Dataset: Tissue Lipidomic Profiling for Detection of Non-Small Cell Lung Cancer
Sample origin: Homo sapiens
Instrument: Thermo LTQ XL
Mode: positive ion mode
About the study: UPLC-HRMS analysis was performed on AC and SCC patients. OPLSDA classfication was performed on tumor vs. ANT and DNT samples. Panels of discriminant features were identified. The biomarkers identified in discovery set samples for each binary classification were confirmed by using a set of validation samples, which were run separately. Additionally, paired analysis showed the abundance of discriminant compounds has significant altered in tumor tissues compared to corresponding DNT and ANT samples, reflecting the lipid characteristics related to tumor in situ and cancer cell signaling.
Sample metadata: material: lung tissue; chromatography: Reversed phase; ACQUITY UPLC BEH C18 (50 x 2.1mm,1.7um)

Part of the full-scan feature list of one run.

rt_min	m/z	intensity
0.29	429.4039	6.0e6
0.44	204.1214	2.8e8
0.44	162.1110	1.3e8
0.44	591.4174	6.3e7
0.44	358.1977	5.0e7
0.44	132.0756	2.5e7
0.44	296.2121	1.1e7
0.44	527.1541	9.7e6
0.44	232.1522	9.4e6
0.44	218.1367	7.5e6
0.48	221.1839	3.3e7
0.48	216.9205	6.4e6
0.52	104.1065	3.5e8
0.52	305.1542	2.6e7
0.52	159.0262	2.3e7
0.52	261.1283	1.7e7
0.52	349.1801	1.7e7
0.52	217.1025	1.4e7
0.52	307.0408	1.3e7
0.52	162.1472	1.2e7
0.52	393.2053	1.1e7
0.52	185.9579	9.6e6
0.52	112.8949	9.4e6
0.52	210.0481	8.4e6
0.52	120.0798	7.3e6
0.52	319.1334	5.6e6
0.52	173.0768	5.6e6
0.52	437.2312	5.3e6
0.55	135.0015	2.7e7
0.55	169.9841	2.2e7
0.55	275.2090	2.2e7
0.55	175.0000	1.4e7
0.55	191.0384	1.3e7
0.55	176.0641	1.0e7
0.55	214.0041	8.3e6
0.55	150.9753	8.2e6
0.55	257.1597	7.4e6
0.55	273.1336	7.3e6
0.55	184.0927	6.0e6
0.55	181.0077	5.5e6
